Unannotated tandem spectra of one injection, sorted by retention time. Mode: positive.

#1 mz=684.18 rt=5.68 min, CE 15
# Ion m/z	INTENSITY
684.19	31.0
684.18	19.8
650.25	16.0
646.63	14.2
625.41	15.7
431.08	43.3
430.08	49.1
429.09	33.7
429.08	100.0
401.97	27.1
400.98	31.8
386.60	29.4
357.06	18.9
356.07	19.7
355.06	81.7
343.01	32.2
342.01	82.4
341.01	97.7
341.01	76.4
281.05	40.0
267.00	26.3
223.07	13.4
222.08	27.5
221.08	50.4
221.07	44.7
207.03	85.8
147.06	40.0
73.04	17.4

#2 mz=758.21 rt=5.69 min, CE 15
# Ion m/z	INTENSITY
758.21	16.7
713.53	6.1
689.85	5.4
504.10	5.6
504.09	8.2
503.09	11.8
480.87	6.4
442.21	5.7
430.07	8.9
417.02	6.3
416.03	7.9
415.03	19.6
356.07	5.2
355.06	14.0
343.01	6.4
342.01	23.3
341.01	21.6
341.00	11.1
327.96	7.4
327.49	4.8
283.04	9.4
282.04	31.0
281.05	100.0
266.99	14.6
225.04	8.4
221.08	17.6
207.03	29.0
147.06	17.0

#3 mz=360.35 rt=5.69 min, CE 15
# Ion m/z	INTENSITY
360.59	4.3
360.36	100.0
360.33	5.7
353.09	3.9
328.28	9.0
326.31	2.9
318.38	6.5
279.13	3.2
272.15	7.0
269.71	3.4
269.29	6.3
268.49	2.6
268.30	22.9
268.29	8.3
267.62	2.7
236.04	3.2
235.05	4.6
217.05	6.3
206.99	2.7
205.52	2.6
204.45	3.1
202.91	3.2
166.96	3.2
142.09	3.2
103.05	4.0
97.98	3.2
83.10	3.4
70.15	6.6

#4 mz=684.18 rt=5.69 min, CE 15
# Ion m/z	INTENSITY
684.19	18.7
684.18	18.0
678.76	9.8
478.64	11.5
431.08	11.1
430.09	15.7
430.08	21.8
429.08	82.6
402.97	9.5
400.98	10.8
355.07	18.0
355.06	10.2
344.01	21.4
343.01	13.1
342.01	33.3
341.01	100.0
324.98	9.4
281.05	15.0
281.04	18.1
266.99	16.9
225.03	17.2
223.08	8.8
222.08	11.3
222.07	16.5
221.08	70.1
208.03	7.8
207.03	33.0
147.06	13.3

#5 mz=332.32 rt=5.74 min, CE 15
# Ion m/z	INTENSITY
332.52	3.4
332.32	100.0
316.16	4.2
296.65	3.3
286.99	5.0
280.64	3.6
276.23	5.6
242.65	6.0
241.27	9.1
241.26	6.3
240.26	63.1
228.31	6.2
217.19	4.4
205.70	7.4
203.01	4.2
193.99	3.3
188.59	5.0
162.98	3.9
161.91	3.0
143.84	3.0
140.09	4.0
138.95	5.3
115.99	3.5
91.05	30.2
81.84	4.9
63.48	3.5
58.06	3.6
50.25	3.0

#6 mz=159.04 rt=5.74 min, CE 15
# Ion m/z	INTENSITY
120.47	59.3
113.00	55.6
89.00	100.0
87.02	59.3

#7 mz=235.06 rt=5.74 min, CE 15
# Ion m/z	INTENSITY
224.82	50.0
200.91	47.8
194.97	100.0
179.16	93.5
166.13	37.0
160.10	82.6
131.11	73.7
117.59	58.7

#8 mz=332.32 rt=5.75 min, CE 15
# Ion m/z	INTENSITY
332.32	100.0
328.22	1.5
319.13	2.3
312.47	1.4
300.18	2.9
285.84	1.5
276.47	1.3
261.06	2.1
246.98	1.4
241.27	16.7
240.26	58.0
236.21	1.4
217.03	1.6
205.03	1.8
164.96	4.4
164.96	1.7
164.95	1.7
156.96	1.9
156.17	1.5
148.97	2.5
138.95	3.9
129.12	2.1
119.08	1.8
92.06	1.4
91.05	24.5
80.05	2.0
78.98	2.7
65.16	1.8

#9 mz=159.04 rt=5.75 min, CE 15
# Ion m/z	INTENSITY
159.04	46.9
117.00	100.0
103.21	59.4
99.03	68.8
89.00	59.4
87.03	43.8
81.07	56.0
77.89	78.1
77.04	61.9
68.87	61.9
62.99	46.9
59.99	46.9

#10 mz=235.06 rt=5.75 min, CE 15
# Ion m/z	INTENSITY
235.06	40.0
156.96	24.6
138.94	30.8
121.04	100.0
110.06	25.5
54.97	43.1

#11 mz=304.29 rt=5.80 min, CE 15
# Ion m/z	INTENSITY
304.29	100.0
280.40	40.9
268.28	14.3
258.14	12.4
257.81	17.0
226.43	15.4
212.90	15.4
212.23	69.2
197.53	14.3
196.26	14.7
187.80	14.3
187.54	13.1
184.18	17.4
171.76	12.4
125.53	16.6
121.78	13.1
121.02	17.0
110.06	12.4
100.31	23.2
97.32	42.5
97.00	20.5
91.05	36.0
90.47	27.0
82.59	23.5
70.87	25.5
62.22	12.4
52.75	12.4
52.57	17.4

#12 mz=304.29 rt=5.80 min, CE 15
# Ion m/z	INTENSITY
304.29	100.0
299.29	11.7
295.31	20.4
283.55	11.7
271.10	13.0
262.70	17.3
249.75	14.2
244.17	13.6
241.87	9.3
241.27	16.1
238.88	11.7
236.75	60.5
235.06	25.3
213.24	37.0
212.23	52.5
203.00	10.3
181.10	12.3
151.56	37.6
122.47	17.9
112.68	14.2
91.05	80.8
75.86	24.7
75.31	17.9
73.89	9.9
68.76	9.3
59.06	20.9

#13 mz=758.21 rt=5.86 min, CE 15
# Ion m/z	INTENSITY
758.21	42.3
503.10	28.9
431.08	9.5
429.08	21.0
416.04	10.0
415.03	12.5
357.06	8.2
355.06	19.1
342.01	22.7
341.01	49.6
328.95	8.3
326.96	33.6
295.10	9.1
283.04	28.5
282.05	24.9
281.05	100.0
281.04	45.6
266.99	13.7
230.49	12.0
221.08	24.1
209.80	9.8
207.03	21.4
205.61	8.2
173.17	8.7
149.04	8.7
147.06	32.6
98.28	11.8
94.14	11.2

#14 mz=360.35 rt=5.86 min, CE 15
# Ion m/z	INTENSITY
360.36	100.0
360.19	5.4
341.52	4.0
326.37	4.0
317.99	5.8
317.00	2.9
310.20	3.4
307.32	2.9
306.26	4.2
299.81	3.7
270.86	5.4
268.29	23.7
262.61	2.7
246.98	2.6
244.01	10.4
234.66	13.8
219.01	2.7
213.25	4.8
213.17	2.6
206.99	4.0
182.07	3.3
178.00	4.6
164.94	4.0
163.95	3.5
130.87	4.2
127.22	2.6
91.05	5.4
78.98	5.1

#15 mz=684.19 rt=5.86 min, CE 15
# Ion m/z	INTENSITY
684.18	10.9
431.08	15.1
430.08	5.0
429.09	13.7
429.08	17.4
402.98	7.8
401.99	5.0
400.98	6.6
357.07	6.0
356.07	6.0
355.06	22.7
344.01	5.5
343.01	15.0
342.01	14.3
341.01	100.0
309.04	9.6
281.04	7.3
268.00	5.2
266.99	16.5
260.43	9.3
254.15	4.4
250.96	5.1
222.08	5.2
221.08	17.0
208.03	10.1
207.03	15.0
147.06	24.1
112.90	4.9

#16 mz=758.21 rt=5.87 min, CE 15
# Ion m/z	INTENSITY
758.21	20.3
636.12	12.2
505.09	11.7
504.09	10.0
503.10	20.4
475.65	9.1
465.28	8.3
430.08	10.6
416.03	9.4
415.02	12.2
357.07	12.1
355.06	19.4
343.00	9.5
342.01	38.4
341.01	63.0
341.00	18.4
326.96	9.5
283.04	17.4
282.05	53.1
281.05	100.0
268.00	10.5
266.99	17.2
221.08	16.2
221.08	27.1
207.03	15.2
149.04	9.0
148.06	9.3
147.06	34.2

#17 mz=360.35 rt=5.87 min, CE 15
# Ion m/z	INTENSITY
360.39	3.0
360.35	100.0
339.97	3.9
328.18	2.9
325.11	7.2
324.99	2.6
324.11	3.0
316.17	3.9
304.16	3.0
297.73	5.3
284.86	5.1
279.13	3.2
269.30	9.8
268.30	23.6
268.29	27.7
261.00	2.8
252.23	4.1
222.98	5.0
191.42	2.4
166.96	3.5
146.95	2.7
91.05	18.9

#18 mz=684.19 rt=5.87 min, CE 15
# Ion m/z	INTENSITY
684.18	13.6
590.43	7.4
540.70	6.4
432.21	4.6
430.09	6.8
430.08	4.3
429.08	68.2
401.97	11.8
355.06	20.4
343.01	13.9
342.01	17.2
341.01	100.0
324.98	10.0
282.04	6.3
281.05	7.8
281.04	9.3
276.04	4.8
266.99	13.7
265.04	5.0
250.97	4.4
250.96	9.8
241.91	4.6
223.08	7.6
222.08	9.5
221.08	11.6
207.03	44.3
147.06	8.8
73.05	11.4

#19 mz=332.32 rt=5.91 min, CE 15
# Ion m/z	INTENSITY
332.32	100.0
328.03	4.5
322.12	3.9
290.44	3.5
277.30	2.8
251.78	2.9
241.27	19.0
240.26	51.0
195.29	4.4
176.96	3.1
173.52	2.8
171.98	3.5
171.45	3.2
159.04	2.9
145.88	3.5
142.98	3.5
138.95	3.1
138.25	3.0
127.56	3.1
122.96	3.8
119.08	3.0
119.02	3.0
106.48	3.2
103.26	3.2
91.05	32.1
76.35	2.9
56.18	4.3
56.18	2.8

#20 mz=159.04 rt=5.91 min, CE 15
# Ion m/z	INTENSITY
159.04	26.8
138.69	100.0
132.02	83.9
117.99	39.3
117.11	42.9
112.65	33.9
109.60	28.4
101.02	62.5
62.99	32.2

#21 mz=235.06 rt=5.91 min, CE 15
# Ion m/z	INTENSITY
210.17	46.8
138.95	93.6
87.02	100.0

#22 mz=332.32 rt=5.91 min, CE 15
# Ion m/z	INTENSITY
332.32	100.0
321.06	3.5
265.14	2.0
261.05	6.7
260.04	1.9
251.00	2.0
241.27	3.2
241.26	8.9
240.27	31.6
240.26	30.0
219.01	3.0
219.00	2.0
190.98	2.2
181.00	2.3
175.15	1.8
162.99	2.2
159.05	2.7
156.96	2.4
138.95	6.7
135.00	3.3
122.96	1.8
117.07	1.9
92.06	4.6
91.05	34.1
87.13	2.3
86.35	2.1
79.05	2.3
58.06	2.7

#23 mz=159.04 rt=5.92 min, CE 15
# Ion m/z	INTENSITY
129.04	41.3
117.19	46.0
117.00	30.2
113.00	38.1
91.05	28.6
78.98	58.7
59.06	100.0

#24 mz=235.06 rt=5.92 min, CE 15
# Ion m/z	INTENSITY
235.06	19.0
195.97	44.3
191.00	24.0
176.14	26.6
138.95	100.0
138.94	51.9
131.01	25.3

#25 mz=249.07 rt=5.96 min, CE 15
# Ion m/z	INTENSITY
247.47	35.1
237.77	26.0
226.04	26.0
215.95	25.7
212.03	36.4
201.90	37.7
199.58	90.9
196.97	23.4
194.13	23.4
166.14	41.6
165.76	48.0
144.62	35.1
142.12	31.2
141.84	100.0
139.46	41.6
132.49	36.4
110.42	66.2
104.54	42.8
96.24	52.0
95.51	70.1
93.96	29.9
86.09	42.8
78.47	36.3
72.83	35.1
70.80	36.4
69.15	59.7
54.41	36.4
51.39	35.1

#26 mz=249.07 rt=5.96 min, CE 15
# Ion m/z	INTENSITY
212.25	35.7
190.00	100.0
184.91	27.1
176.96	32.6
132.06	58.6
128.33	85.7
119.01	31.4
100.60	22.9

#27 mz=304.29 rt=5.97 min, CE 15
# Ion m/z	INTENSITY
304.29	100.0
301.42	15.9
284.98	14.5
281.23	19.8
255.66	26.0
251.11	29.1
240.57	22.0
240.05	19.8
239.26	15.9
235.17	13.7
233.21	15.4
220.69	20.7
212.23	71.4
189.54	13.2
185.63	13.2
171.28	16.3
168.59	15.0
164.63	16.7
158.27	20.7
147.98	15.0
138.77	29.1
131.24	31.3
131.09	35.7
93.28	13.7
92.74	18.1
91.05	39.6
75.24	13.2
73.39	24.7

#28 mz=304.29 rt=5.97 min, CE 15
# Ion m/z	INTENSITY
304.29	100.0
293.50	10.6
270.72	8.6
262.10	7.7
255.62	8.6
249.80	5.7
248.03	9.0
240.00	11.8
237.02	9.4
236.94	15.5
231.65	6.8
221.65	11.8
216.93	6.1
213.24	9.8
212.23	8.0
212.23	4.6
208.40	14.7
195.29	8.1
177.05	17.9
174.97	8.1
171.38	15.1
121.85	6.1
115.00	8.6
92.06	20.3
91.05	30.1
67.68	12.6
63.21	22.0
52.09	5.7

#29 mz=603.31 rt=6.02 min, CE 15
# Ion m/z	INTENSITY
521.11	47.9
511.02	39.5
485.36	40.3
467.67	60.0
464.75	38.0
462.20	41.0
446.59	42.6
430.11	59.3
417.97	41.0
402.07	67.6
386.59	64.6
361.59	42.6
355.53	44.1
353.89	50.1
343.10	42.6
342.35	44.8
341.08	100.0
322.38	46.3
228.22	39.5
192.04	84.7
166.73	94.2
166.09	57.0
114.97	41.0
108.37	41.0
93.85	38.0
90.32	39.5
89.28	43.3
61.86	44.8

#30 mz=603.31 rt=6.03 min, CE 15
# Ion m/z	INTENSITY
597.84	24.6
594.07	13.6
588.16	16.1
566.41	14.6
534.75	16.6
508.99	44.7
500.51	12.6
479.56	19.6
461.13	13.6
447.12	14.3
432.04	12.6
403.26	24.1
342.09	19.6
341.08	83.9
328.65	16.6
323.07	16.6
290.95	16.1
264.06	100.0
249.70	14.1
243.11	14.6
225.10	14.6
222.30	14.1
193.54	17.6
192.19	12.6
192.04	48.3
192.03	20.3
186.75	17.6
151.31	20.1

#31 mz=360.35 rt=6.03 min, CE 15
# Ion m/z	INTENSITY
360.36	100.0
360.35	84.6
346.16	19.9
341.47	21.8
317.50	20.2
300.09	23.1
299.27	14.1
296.06	15.7
273.75	16.7
269.30	21.2
268.30	34.6
268.29	37.2
265.91	33.7
259.43	14.1
249.28	15.1
216.60	14.4
213.14	19.2
151.40	15.7
123.68	15.4
97.38	16.7
96.65	15.7
93.20	16.0
91.05	46.5
79.08	19.9
73.86	14.1
61.39	17.3
52.66	14.1
50.38	43.8

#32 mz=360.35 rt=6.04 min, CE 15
# Ion m/z	INTENSITY
360.36	100.0
332.99	3.7
317.86	3.3
314.15	3.7
313.48	8.6
305.26	6.4
282.24	6.2
279.01	3.7
269.30	5.5
269.29	10.0
268.29	30.0
264.01	11.3
252.28	4.6
250.17	3.5
239.11	3.2
223.12	7.5
219.12	4.3
202.08	3.8
192.59	17.2
182.95	3.3
168.66	3.0
165.96	3.0
156.28	3.5
154.42	3.3
149.42	5.7
91.05	13.0
77.52	3.0
72.46	3.1

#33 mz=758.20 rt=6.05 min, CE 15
# Ion m/z	INTENSITY
758.21	22.6
744.39	6.0
549.33	6.7
512.38	10.6
503.10	7.9
431.08	7.7
429.08	10.6
415.03	21.4
356.06	7.5
355.06	17.8
343.01	10.4
342.01	12.8
341.01	44.8
330.80	6.4
328.95	6.7
283.04	10.5
282.05	7.3
282.04	8.4
281.04	100.0
256.16	8.8
236.75	6.6
221.08	29.2
193.43	6.9
174.14	11.0
149.06	6.4
147.06	21.9
84.10	11.7
72.86	7.3

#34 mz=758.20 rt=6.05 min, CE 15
# Ion m/z	INTENSITY
758.21	10.3
758.20	11.6
758.19	7.0
742.19	8.5
712.33	7.1
503.10	25.2
430.08	13.2
429.08	7.9
416.04	6.7
415.03	8.5
415.02	9.5
362.06	7.1
355.06	13.2
344.01	7.3
343.01	7.5
342.01	6.3
342.01	14.7
341.01	41.5
326.96	15.5
323.36	6.7
295.10	7.6
282.04	39.7
281.04	100.0
221.08	14.5
221.07	10.8
207.03	25.8
147.06	18.8
73.05	7.7

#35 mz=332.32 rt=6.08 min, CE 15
# Ion m/z	INTENSITY
332.61	2.6
332.32	100.0
311.94	3.6
306.28	2.2
268.51	2.1
263.74	3.3
260.75	2.4
246.31	4.7
241.27	8.0
240.40	2.4
240.26	44.8
230.73	2.3
229.49	2.1
213.30	2.1
212.18	3.0
195.66	2.7
178.98	2.5
154.72	4.8
154.67	2.9
152.23	2.0
148.52	2.4
138.95	11.9
116.93	3.1
103.62	4.1
92.06	2.2
91.05	21.7
60.47	3.6
54.45	2.4

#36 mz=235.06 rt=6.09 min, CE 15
# Ion m/z	INTENSITY
235.05	52.5
217.04	72.5
212.79	60.0
194.98	57.5
142.13	47.5
138.95	100.0
120.08	35.0
86.51	45.0
51.16	45.0

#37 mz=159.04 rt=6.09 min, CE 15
# Ion m/z	INTENSITY
131.01	75.0
130.72	61.9
117.00	25.0
103.02	25.0
89.06	69.7
86.99	100.0
78.98	22.4

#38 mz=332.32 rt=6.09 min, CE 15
# Ion m/z	INTENSITY
332.32	100.0
330.80	1.3
307.90	1.5
297.15	1.9
242.27	1.8
241.27	12.8
240.44	1.4
240.26	52.2
239.94	1.4
226.97	1.8
224.15	1.7
219.15	1.3
219.01	2.6
217.39	1.7
208.99	2.7
202.99	2.0
194.97	3.8
173.97	1.7
164.96	3.2
162.99	4.3
138.95	4.6
131.01	1.2
119.08	2.2
94.13	1.6
92.06	3.6
91.05	12.7
85.10	1.8
65.04	1.5

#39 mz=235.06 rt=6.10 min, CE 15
# Ion m/z	INTENSITY
235.06	100.0
235.05	62.6
200.25	28.6
192.98	26.5
138.95	22.9
132.03	25.2
72.10	18.0

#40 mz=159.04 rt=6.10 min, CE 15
# Ion m/z	INTENSITY
159.05	92.6
113.00	100.0

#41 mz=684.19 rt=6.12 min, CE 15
# Ion m/z	INTENSITY
684.19	22.1
518.97	11.1
456.26	10.7
455.00	26.0
431.07	13.0
430.09	10.7
430.08	16.2
429.08	48.6
400.97	9.9
357.06	12.6
356.07	16.8
355.07	13.9
355.06	10.9
343.01	36.3
342.02	35.6
342.01	18.3
341.01	100.0
325.98	10.9
323.45	11.6
318.42	10.0
300.35	11.4
266.99	29.1
234.42	11.4
221.08	23.0
211.99	10.2
211.47	14.5
207.03	24.0
156.75	9.7

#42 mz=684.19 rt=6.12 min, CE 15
# Ion m/z	INTENSITY
684.19	28.3
656.69	9.1
640.54	20.0
622.54	19.7
597.07	8.2
496.07	8.7
449.56	7.8
431.08	21.6
430.08	16.2
429.08	56.7
400.98	16.9
356.06	22.5
355.06	39.7
344.01	11.0
343.01	7.9
343.00	8.0
342.01	35.0
341.01	100.0
341.00	24.2
282.05	7.5
281.04	7.7
267.00	29.4
223.08	23.3
222.08	9.4
221.08	43.0
207.03	28.1
147.06	6.6
73.05	6.6

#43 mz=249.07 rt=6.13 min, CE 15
# Ion m/z	INTENSITY
246.86	42.7
246.07	30.7
245.62	76.0
243.47	53.4
235.17	33.3
227.97	90.7
223.91	58.7
211.33	69.3
202.32	78.7
192.87	52.1
169.73	54.7
166.90	42.7
165.01	61.3
160.46	54.7
145.42	77.4
139.52	49.3
116.24	45.4
115.29	45.4
105.74	66.7
90.79	48.0
79.25	62.7
78.94	50.7
70.77	66.7
69.33	100.0
68.09	49.3
61.93	31.9
59.06	29.3
57.79	50.7

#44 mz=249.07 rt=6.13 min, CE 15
# Ion m/z	INTENSITY
238.11	42.7
235.14	29.7
233.81	90.9
226.76	87.2
225.36	31.5
199.91	87.2
182.69	42.7
165.13	27.8
160.97	35.3
153.02	63.1
138.10	27.8
118.96	55.7
113.25	100.0
81.07	32.8
77.04	26.0
63.98	89.1

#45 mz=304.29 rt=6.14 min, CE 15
# Ion m/z	INTENSITY
304.30	67.4
301.97	30.7
289.72	26.5
280.13	23.3
277.08	19.5
276.82	25.6
257.79	24.2
222.58	17.7
213.24	27.4
212.23	100.0
210.18	16.3
200.79	14.9
189.32	16.3
188.14	26.5
159.67	14.0
157.78	17.2
150.26	18.6
129.15	13.5
126.54	18.1
123.15	14.9
118.05	24.2
106.47	18.1
91.29	16.3
91.05	31.6
74.77	13.5
61.58	42.3
58.66	16.7
55.54	13.9

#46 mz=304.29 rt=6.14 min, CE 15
# Ion m/z	INTENSITY
304.29	100.0
298.19	9.7
285.14	31.2
280.70	16.0
272.27	17.4
270.00	27.8
245.55	13.2
241.38	11.1
234.65	32.6
232.60	13.9
217.49	13.2
215.18	42.4
212.23	41.7
193.06	42.4
183.56	22.2
163.98	20.8
159.44	22.2
122.95	13.1
122.12	12.5
104.14	20.1
92.96	11.1
91.06	12.3
91.05	17.9
58.34	27.1

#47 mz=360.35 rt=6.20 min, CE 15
# Ion m/z	INTENSITY
360.36	100.0
360.35	35.7
339.21	11.0
328.17	17.0
318.96	12.4
312.12	12.4
309.70	12.4
295.96	17.8
292.87	11.0
289.06	23.4
278.09	17.5
269.30	11.8
268.29	82.5
218.79	11.6
204.98	15.6
199.88	12.9
158.50	12.9
151.99	12.9
141.10	12.4
134.44	11.0
121.94	11.0
92.48	13.2
91.17	12.7
88.08	11.3
84.76	11.6
82.50	11.8
81.15	11.3
62.80	11.8

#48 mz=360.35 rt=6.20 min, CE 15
# Ion m/z	INTENSITY
360.36	100.0
360.35	14.3
342.36	8.3
328.87	7.8
321.38	9.8
316.21	4.5
296.14	6.0
285.14	10.1
276.01	5.4
273.18	12.2
271.85	8.0
269.29	6.0
268.29	61.3
258.13	8.0
241.82	4.8
238.10	25.3
221.97	6.9
215.97	5.4
202.08	9.5
183.97	4.5
150.09	9.8
137.63	6.8
125.42	4.5
117.06	8.0
112.40	6.5
104.09	24.7
91.05	6.6
82.94	4.7

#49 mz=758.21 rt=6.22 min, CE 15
# Ion m/z	INTENSITY
758.20	41.8
629.63	9.9
504.09	12.5
503.10	27.2
415.03	30.2
390.31	11.0
355.06	24.5
343.01	12.4
341.01	52.0
326.96	19.6
324.98	12.2
320.87	10.8
283.04	9.7
282.04	53.3
281.05	100.0
281.04	25.8
266.99	19.7
265.62	13.4
242.44	10.2
221.08	33.3
207.03	23.1
183.79	19.1
147.06	19.4
111.84	10.7
98.74	9.7
80.76	10.7
80.42	9.7
77.22	10.5

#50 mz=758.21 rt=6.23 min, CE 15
# Ion m/z	INTENSITY
758.23	5.8
758.20	28.6
719.99	6.1
609.96	7.4
605.66	11.0
561.64	5.8
505.09	6.5
504.09	16.5
503.10	8.8
455.72	7.0
429.08	17.2
415.02	9.7
358.80	9.7
356.06	10.5
355.06	8.7
343.02	7.0
342.01	9.5
341.01	44.6
326.96	8.1
299.06	7.1
283.04	13.2
282.04	18.3
281.04	100.0
241.39	6.8
221.08	14.1
207.03	22.2
149.04	11.4
147.06	47.4

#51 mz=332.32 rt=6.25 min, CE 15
# Ion m/z	INTENSITY
332.71	4.2
332.32	100.0
326.67	2.8
296.93	2.6
269.13	2.4
243.78	2.5
242.28	3.1
241.27	3.5
240.26	46.7
229.16	2.8
213.85	2.4
209.70	2.4
202.98	4.3
171.97	4.3
163.92	2.6
159.04	2.6
159.04	2.6
142.29	2.3
138.95	6.6
106.62	2.6
92.06	6.9
91.05	21.5
81.70	2.7
78.98	4.2
76.26	3.9
69.01	2.6
61.95	2.5
54.83	4.0

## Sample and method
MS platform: Waters SYNAPT G2-S
